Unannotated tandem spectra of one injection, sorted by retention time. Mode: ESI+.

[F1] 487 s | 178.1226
119.0505 ... 12 | 130.9800 ... 6 | 135.9184 ... 7 | 136.0756 ... 9 | 136.1145 ... 6 | 137.9236 ... 8 | 155.9742 ... 7 | 178.1252 ... 100

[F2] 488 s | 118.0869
84.0415 ... 21 | 100.1108 ... 12 | 115.0518 ... 6 | 118.0875 ... 100

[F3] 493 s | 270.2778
82.0648 ... 7 | 132.0916 ... 11 | 190.0032 ... 9 | 191.0047 ... 10 | 191.9843 ... 8 | 200.2025 ... 5 | 208.0126 ... 10 | 227.9751 ... 4 | 249.2597 ... 6 | 270.2817 ... 100

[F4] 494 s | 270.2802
81.0697 ... 10 | 148.0852 ... 8 | 159.0074 ... 11 | 159.0798 ... 8 | 165.0597 ... 8 | 184.0885 ... 9 | 198.0888 ... 5 | 205.1911 ... 5 | 210.9138 ... 13 | 270.2804 ... 100

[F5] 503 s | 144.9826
121.9677 ... 35 | 131.9652 ... 7 | 144.9845 ... 100

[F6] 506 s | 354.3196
80.9497 ... 11 | 113.0820 ... 10 | 134.0983 ... 10 | 147.0868 ... 11 | 163.1155 ... 13 | 205.9987 ... 12 | 214.0081 ... 11 | 219.8278 ... 9 | 221.0856 ... 14 | 230.1356 ... 9 | 233.0420 ... 13 | 295.1902 ... 11 | 313.2967 ... 32 | 330.8637 ... 10 | 331.3045 ... 16 | 332.3093 ... 23 | 349.3248 ... 10 | 354.3206 ... 100

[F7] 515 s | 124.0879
83.0595 ... 5 | 102.9484 ... 3 | 115.9639 ... 4 | 124.0875 ... 100

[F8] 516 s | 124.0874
84.0465 ... 9 | 116.9711 ... 5 | 124.0881 ... 100

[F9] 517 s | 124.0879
112.0154 ... 5 | 115.9654 ... 9 | 124.0869 ... 100

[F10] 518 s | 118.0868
116.9699 ... 13 | 117.0694 ... 9 | 118.0591 ... 6 | 118.0877 ... 100

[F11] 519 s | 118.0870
94.9476 ... 5 | 118.0869 ... 100

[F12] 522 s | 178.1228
91.0542 ... 10 | 119.0488 ... 14 | 135.9260 ... 8 | 136.0909 ... 11 | 138.0870 ... 8 | 153.9376 ... 7 | 171.9534 ... 11 | 178.1244 ... 100

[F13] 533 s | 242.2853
111.9882 ... 5 | 159.9709 ... 10 | 185.9685 ... 6 | 192.9140 ... 11 | 195.9718 ... 9 | 199.9952 ... 8 | 203.0053 ... 9 | 242.2855 ... 100

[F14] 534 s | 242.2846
195.9660 ... 70 | 201.1571 ... 67 | 201.9697 ... 48 | 227.1078 ... 100

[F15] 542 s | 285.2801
85.1010 ... 19 | 86.1068 ... 7 | 103.0769 ... 10 | 115.9650 ... 10 | 196.8644 ... 5 | 215.2000 ... 3 | 241.2081 ... 5 | 244.9015 ... 6 | 261.8947 ... 7 | 263.8890 ... 5 | 285.2823 ... 100

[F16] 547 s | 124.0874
80.0466 ... 4 | 124.0876 ... 100

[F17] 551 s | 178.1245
91.0540 ... 4 | 109.0770 ... 7 | 119.0501 ... 12 | 120.0537 ... 5 | 135.9265 ... 4 | 178.1242 ... 100

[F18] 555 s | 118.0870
94.9460 ... 9 | 118.0868 ... 100

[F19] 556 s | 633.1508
155.1037 ... 5 | 223.0639 ... 10 | 225.0373 ... 6 | 226.0519 ... 7 | 227.0429 ... 9 | 228.8844 ... 5 | 287.0043 ... 6 | 288.0076 ... 7 | 299.0748 ... 5 | 302.0677 ... 6 | 355.0685 ... 7 | 357.0671 ... 8 | 371.0950 ... 7 | 372.9499 ... 7 | 405.8667 ... 14 | 447.1185 ... 9 | 604.6333 ... 5 | 633.1494 ... 100

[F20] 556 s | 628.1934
195.1264 ... 15 | 207.0290 ... 28 | 223.0629 ... 87 | 225.0454 ... 78 | 266.9995 ... 45 | 281.0515 ... 18 | 285.0106 ... 26 | 287.0019 ... 24 | 299.0614 ... 38 | 355.0746 ... 69 | 356.0688 ... 38 | 357.0752 ... 28 | 359.0303 ... 33 | 371.1029 ... 100 | 372.1028 ... 31 | 373.0929 ... 41 | 447.1059 ... 14 | 626.3831 ... 18

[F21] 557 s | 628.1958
167.0590 ... 12 | 223.0614 ... 47 | 225.0440 ... 30 | 261.8015 ... 11 | 265.0227 ... 16 | 281.0536 ... 19 | 283.0239 ... 12 | 285.0121 ... 11 | 297.0795 ... 12 | 299.0647 ... 50 | 355.0703 ... 100 | 356.0603 ... 15 | 371.1006 ... 58 | 372.0983 ... 11 | 429.0899 ... 13 | 445.1234 ... 23 | 446.1256 ... 17 | 625.4142 ... 11

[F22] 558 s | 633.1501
184.0275 ... 7 | 184.8902 ... 9 | 225.0480 ... 24 | 226.0470 ... 12 | 283.0521 ... 7 | 297.0311 ... 8 | 299.0636 ... 15 | 356.0690 ... 9 | 359.9899 ... 8 | 373.1019 ... 9 | 375.1058 ... 9 | 394.0396 ... 8 | 429.0748 ... 9 | 447.1161 ... 10 | 550.8245 ... 14 | 595.1586 ... 9 | 631.4010 ... 11 | 633.1538 ... 100

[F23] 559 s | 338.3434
95.0858 ... 11 | 97.1101 ... 10 | 98.1036 ... 8 | 135.1217 ... 15 | 137.1283 ... 8 | 151.1413 ... 7 | 162.9060 ... 9 | 163.1511 ... 9 | 170.1872 ... 13 | 198.1888 ... 9 | 210.9382 ... 13 | 294.9027 ... 9 | 306.8668 ... 8 | 319.0585 ... 8 | 321.3134 ... 8 | 322.3164 ... 12 | 336.1813 ... 8 | 338.3444 ... 100

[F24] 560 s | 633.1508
80.9491 ... 12 | 87.0448 ... 14 | 146.0955 ... 11 | 200.1268 ... 11 | 223.0695 ... 16 | 233.1139 ... 11 | 261.0216 ... 12 | 301.0580 ... 14 | 315.9529 ... 12 | 340.0370 ... 11 | 356.0789 ... 11 | 374.0835 ... 13 | 412.9961 ... 18 | 534.1992 ... 13 | 546.6810 ... 11 | 549.7960 ... 12 | 557.8691 ... 16 | 633.1470 ... 100

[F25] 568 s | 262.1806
82.9454 ... 13 | 192.9923 ... 11 | 201.9713 ... 10 | 230.8631 ... 14 | 233.8990 ... 12 | 237.8759 ... 6 | 262.1808 ... 100

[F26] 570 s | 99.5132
80.9721 ... 24 | 87.0069 ... 31 | 99.5124 ... 100

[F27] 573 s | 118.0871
94.9463 ... 16 | 108.0181 ... 4 | 118.0873 ... 100

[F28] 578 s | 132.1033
86.0977 ... 70 | 87.1022 ... 8 | 106.0152 ... 12 | 109.0195 ... 14 | 111.0211 ... 50 | 112.0215 ... 10 | 120.0345 ... 10 | 121.0247 ... 9 | 123.9619 ... 14 | 132.1044 ... 100

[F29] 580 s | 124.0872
116.9742 ... 4 | 124.0880 ... 100

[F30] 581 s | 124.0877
123.0572 ... 31 | 123.0924 ... 19 | 123.1167 ... 4 | 123.9684 ... 4 | 124.0877 ... 100

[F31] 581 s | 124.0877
84.9452 ... 3 | 116.9698 ... 5 | 124.0877 ... 100

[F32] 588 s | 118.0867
76.9357 ... 15 | 118.0870 ... 100

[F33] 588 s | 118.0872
76.9186 ... 6 | 118.0860 ... 100

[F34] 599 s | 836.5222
93.0752 ... 15 | 132.9877 ... 11 | 135.1134 ... 11 | 141.0729 ... 12 | 157.1028 ... 15 | 173.9115 ... 13 | 184.0737 ... 44 | 208.0020 ... 17 | 614.5811 ... 14 | 636.5266 ... 14 | 650.4983 ... 15 | 651.5267 ... 17 | 694.3970 ... 12 | 695.5057 ... 100 | 696.5087 ... 56 | 697.6506 ... 14 | 742.7567 ... 11 | 836.5312 ... 55

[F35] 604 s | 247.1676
80.9460 ... 6 | 107.9628 ... 7 | 124.0878 ... 100 | 125.0922 ... 12 | 162.9116 ... 5 | 170.0847 ... 8 | 183.9843 ... 9 | 189.1248 ... 12 | 202.2162 ... 8 | 206.1351 ... 8 | 247.1698 ... 50

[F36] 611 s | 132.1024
86.0982 ... 59 | 87.0903 ... 7 | 97.0110 ... 18 | 98.0087 ... 8 | 100.0157 ... 12 | 110.0165 ... 5 | 111.0218 ... 37 | 112.0200 ... 8 | 121.0184 ... 12 | 132.1032 ... 100

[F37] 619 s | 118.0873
106.5223 ... 13 | 111.5860 ... 17 | 118.0863 ... 100

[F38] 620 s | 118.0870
94.9453 ... 8 | 118.0855 ... 100

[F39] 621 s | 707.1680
117.0913 ... 4 | 184.0765 ... 3 | 223.0641 ... 4 | 225.0594 ... 4 | 226.0502 ... 3 | 267.0138 ... 3 | 286.0120 ... 5 | 297.0860 ... 3 | 299.0626 ... 6 | 355.0688 ... 6 | 371.1060 ... 6 | 372.0994 ... 3 | 373.0977 ... 7 | 431.0917 ... 9 | 447.1254 ... 7 | 562.5378 ... 3 | 670.1852 ... 3 | 707.1688 ... 100

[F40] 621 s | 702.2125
149.0447 ... 39 | 207.0331 ... 18 | 223.0697 ... 45 | 225.0433 ... 34 | 281.0511 ... 29 | 285.0086 ... 28 | 299.0586 ... 44 | 301.0671 ... 16 | 341.0152 ... 18 | 355.0733 ... 74 | 356.0717 ... 23 | 359.0262 ... 42 | 360.0354 ... 16 | 371.1051 ... 100 | 373.0820 ... 18 | 429.0895 ... 16 | 445.1192 ... 41 | 698.9568 ... 42

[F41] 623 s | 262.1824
82.9458 ... 7 | 123.0668 ... 6 | 129.0759 ... 11 | 192.8928 ... 7 | 230.8708 ... 6 | 232.8799 ... 7 | 233.1378 ... 5 | 255.9011 ... 4 | 260.0565 ... 4 | 262.1808 ... 100

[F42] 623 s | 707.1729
83.0875 ... 8 | 145.0915 ... 7 | 167.0588 ... 13 | 175.1296 ... 7 | 184.0726 ... 10 | 225.0614 ... 11 | 227.0449 ... 7 | 257.9965 ... 7 | 271.1211 ... 10 | 286.8656 ... 9 | 300.0667 ... 8 | 356.0771 ... 9 | 358.0605 ... 8 | 371.1006 ... 9 | 372.1008 ... 18 | 432.0958 ... 9 | 705.4528 ... 10 | 707.1666 ... 100

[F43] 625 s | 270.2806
78.0569 ... 6 | 111.1181 ... 8 | 137.0472 ... 8 | 155.1104 ... 10 | 173.0183 ... 7 | 186.9529 ... 9 | 192.0843 ... 7 | 193.9953 ... 5 | 195.1377 ... 5 | 202.9905 ... 8 | 251.1728 ... 5 | 268.2684 ... 7 | 270.2820 ... 100

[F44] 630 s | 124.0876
115.9659 ... 2 | 124.0875 ... 100

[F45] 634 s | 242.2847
85.1004 ... 9 | 133.9781 ... 7 | 162.9051 ... 8 | 192.8711 ... 6 | 202.1094 ... 9 | 242.2863 ... 100

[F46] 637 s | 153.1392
146.9972 ... 4 | 153.1383 ... 100

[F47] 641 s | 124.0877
80.0519 ... 12 | 84.9490 ... 6 | 92.9483 ... 7 | 94.0082 ... 5 | 115.9656 ... 5 | 121.1204 ... 7 | 124.0884 ... 100

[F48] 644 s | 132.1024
86.0981 ... 34 | 89.0032 ... 12 | 90.0026 ... 6 | 90.9741 ... 8 | 109.0151 ... 12 | 111.0228 ... 16 | 112.0184 ... 6 | 115.9676 ... 7 | 116.9677 ... 7 | 118.0265 ... 4 | 120.0248 ... 7 | 121.9632 ... 6 | 130.0306 ... 9 | 132.1034 ... 100

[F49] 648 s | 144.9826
102.0699 ... 12 | 117.9791 ... 5 | 119.9752 ... 9 | 121.9663 ... 68 | 123.9680 ... 13 | 131.9605 ... 24 | 144.9841 ... 100

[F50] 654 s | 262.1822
125.0398 ... 10 | 164.9293 ... 9 | 189.0912 ... 10 | 205.1222 ... 15 | 219.1811 ... 10 | 222.8182 ... 13 | 243.8851 ... 16 | 245.1503 ... 24 | 252.0331 ... 11 | 257.0002 ... 12 | 258.2611 ... 7 | 262.1812 ... 100

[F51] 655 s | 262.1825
135.0041 ... 79 | 147.0820 ... 68 | 174.0704 ... 74 | 206.1132 ... 53 | 222.8544 ... 53 | 227.1351 ... 71 | 232.8421 ... 100 | 243.8875 ... 59

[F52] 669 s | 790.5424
130.0706 ... 6 | 174.1364 ... 5 | 184.0737 ... 100 | 248.2485 ... 7 | 354.2799 ... 7 | 386.2743 ... 6 | 605.5473 ... 30 | 606.5541 ... 8 | 649.5178 ... 89 | 650.5322 ... 20 | 651.5226 ... 6 | 651.5536 ... 7 | 786.5111 ... 40 | 786.5942 ... 7 | 787.0170 ... 11 | 788.5238 ... 10 | 788.6165 ... 27 | 790.5417 ... 55

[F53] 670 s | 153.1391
152.0345 ... 6 | 152.0864 ... 11 | 152.1172 ... 18 | 152.8386 ... 7 | 153.1391 ... 100

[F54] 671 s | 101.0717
89.0031 ... 21 | 89.0202 ... 4 | 101.0715 ... 100

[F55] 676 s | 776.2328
167.0588 ... 23 | 223.0586 ... 26 | 225.0430 ... 53 | 281.0498 ... 36 | 285.0107 ... 52 | 286.0078 ... 31 | 299.0630 ... 67 | 300.0623 ... 28 | 355.0710 ... 100 | 356.0775 ... 22 | 357.0679 ... 17 | 359.0281 ... 54 | 371.1025 ... 83 | 372.1027 ... 44 | 373.0959 ... 24 | 445.1192 ... 18 | 504.1116 ... 23 | 776.2267 ... 15

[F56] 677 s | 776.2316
164.0111 ... 13 | 207.0325 ... 14 | 223.0652 ... 32 | 225.0456 ... 39 | 268.9946 ... 11 | 281.0529 ... 18 | 285.0093 ... 26 | 299.0643 ... 69 | 300.0629 ... 56 | 355.0699 ... 100 | 356.0726 ... 14 | 359.0290 ... 35 | 371.0992 ... 70 | 372.1024 ... 20 | 373.0940 ... 43 | 429.0923 ... 42 | 445.1165 ... 21 | 446.1247 ... 11

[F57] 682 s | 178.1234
91.0533 ... 7 | 119.0497 ... 22 | 132.0829 ... 8 | 161.1051 ... 6 | 176.2021 ... 8 | 178.1238 ... 100

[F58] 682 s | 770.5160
123.1168 ... 8 | 124.1223 ... 6 | 135.1250 ... 8 | 159.8163 ... 6 | 164.0087 ... 15 | 172.1224 ... 6 | 275.1852 ... 5 | 302.2626 ... 6 | 454.9639 ... 6 | 487.2240 ... 6 | 625.5162 ... 19 | 626.5227 ... 39 | 627.5275 ... 20 | 727.4631 ... 53 | 766.5473 ... 6 | 767.5386 ... 22 | 768.5255 ... 8 | 770.5110 ... 100

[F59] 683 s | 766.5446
79.0106 ... 9 | 135.1167 ... 11 | 164.0100 ... 14 | 184.0734 ... 72 | 185.0776 ... 22 | 339.2895 ... 31 | 623.5200 ... 25 | 625.5201 ... 100 | 626.5178 ... 36 | 627.5267 ... 10 | 727.4690 ... 22 | 728.4670 ... 9 | 762.5876 ... 36 | 763.4703 ... 9 | 763.5186 ... 19 | 763.6097 ... 35 | 764.5225 ... 12 | 766.5388 ... 83

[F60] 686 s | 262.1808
80.9480 ... 6 | 161.1008 ... 6 | 193.1308 ... 8 | 196.0056 ... 8 | 202.8670 ... 6 | 207.1107 ... 6 | 220.1772 ... 8 | 221.8679 ... 4 | 225.0448 ... 7 | 238.8790 ... 4 | 239.9982 ... 5 | 240.8787 ... 5 | 246.1533 ... 6 | 251.9064 ... 6 | 262.1819 ... 100

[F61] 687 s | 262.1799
90.9781 ... 11 | 135.0010 ... 5 | 138.1057 ... 7 | 145.0493 ... 10 | 149.0601 ... 10 | 161.0906 ... 7 | 178.1024 ... 7 | 189.0952 ... 8 | 192.8735 ... 6 | 202.8057 ... 9 | 206.1250 ... 6 | 213.8915 ... 10 | 222.8628 ... 9 | 238.8830 ... 6 | 251.9004 ... 5 | 262.1816 ... 100

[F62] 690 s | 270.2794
90.9786 ... 11 | 97.1027 ... 15 | 124.0877 ... 11 | 183.1133 ... 7 | 225.1059 ... 10 | 229.1627 ... 10 | 241.0827 ... 8 | 242.0591 ... 8 | 242.1227 ... 10 | 257.0117 ... 5 | 270.2817 ... 100

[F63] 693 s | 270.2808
82.9459 ... 4 | 96.0947 ... 7 | 99.0449 ... 5 | 109.1014 ... 5 | 126.1032 ... 8 | 135.0010 ... 6 | 137.0390 ... 6 | 203.8360 ... 5 | 230.1500 ... 7 | 268.2626 ... 13 | 270.2814 ... 100

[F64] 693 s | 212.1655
84.9669 ... 6 | 97.1021 ... 5 | 130.0874 ... 100 | 136.0655 ... 16 | 170.1846 ... 8 | 171.2035 ... 8 | 212.1675 ... 96

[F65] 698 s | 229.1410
112.0489 ... 9 | 119.9784 ... 7 | 130.0884 ... 11 | 135.0817 ... 12 | 146.0689 ... 8 | 146.9133 ... 8 | 147.0931 ... 5 | 167.0680 ... 10 | 172.0833 ... 7 | 186.9810 ... 8 | 187.9886 ... 8 | 188.1102 ... 7 | 190.1023 ... 9 | 229.1413 ... 100

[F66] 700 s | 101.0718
89.0005 ... 5 | 98.0021 ... 5 | 101.0705 ... 100

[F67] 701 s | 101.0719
83.0839 ... 6 | 98.0083 ... 7 | 101.0715 ... 100

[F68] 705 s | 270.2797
85.1024 ... 16 | 93.0705 ... 14 | 115.9645 ... 9 | 123.1209 ... 11 | 125.1323 ... 6 | 135.0007 ... 11 | 137.0121 ... 15 | 137.0983 ... 17 | 186.9746 ... 10 | 203.1170 ... 13 | 212.0903 ... 13 | 213.9870 ... 10 | 229.2111 ... 8 | 232.0705 ... 8 | 252.1590 ... 11 | 268.2643 ... 19 | 270.2827 ... 100

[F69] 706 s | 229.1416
119.9737 ... 6 | 124.0914 ... 8 | 138.1286 ... 5 | 156.9972 ... 10 | 164.9064 ... 7 | 186.9784 ... 28 | 189.1196 ... 6 | 193.1665 ... 5 | 200.1035 ... 5 | 211.1407 ... 9 | 229.1409 ... 100

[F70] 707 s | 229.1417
108.0438 ... 6 | 117.9558 ... 4 | 145.9536 ... 17 | 148.0932 ... 11 | 153.9546 ... 5 | 155.9781 ... 11 | 163.9695 ... 9 | 168.0410 ... 8 | 171.1744 ... 8 | 173.1505 ... 6 | 187.9816 ... 11 | 206.0031 ... 6 | 207.0612 ... 9 | 211.1693 ... 7 | 213.1252 ... 9 | 229.1407 ... 100

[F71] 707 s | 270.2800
113.0731 ... 7 | 135.9677 ... 7 | 136.0555 ... 8 | 140.1581 ... 13 | 143.9732 ... 5 | 167.1745 ... 7 | 211.1327 ... 3 | 225.2387 ... 6 | 270.2811 ... 100

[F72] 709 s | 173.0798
87.0448 ... 8 | 169.9099 ... 12 | 170.2012 ... 6 | 173.0786 ... 100

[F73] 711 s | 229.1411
90.0582 ... 12 | 90.9782 ... 8 | 148.0897 ... 34 | 165.9696 ... 10 | 181.9802 ... 4 | 186.9808 ... 9 | 188.1067 ... 13 | 188.9844 ... 11 | 229.1439 ... 100

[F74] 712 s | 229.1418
90.9781 ... 5 | 136.9517 ... 8 | 143.1082 ... 7 | 146.1003 ... 7 | 163.9667 ... 6 | 181.9785 ... 6 | 184.8871 ... 6 | 186.0943 ... 10 | 187.9791 ... 6 | 188.1210 ... 7 | 189.1120 ... 6 | 204.9886 ... 5 | 229.1416 ... 100

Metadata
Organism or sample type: Mus musculus
Acquired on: maXis
Health: autism spectrum disorder model
Study: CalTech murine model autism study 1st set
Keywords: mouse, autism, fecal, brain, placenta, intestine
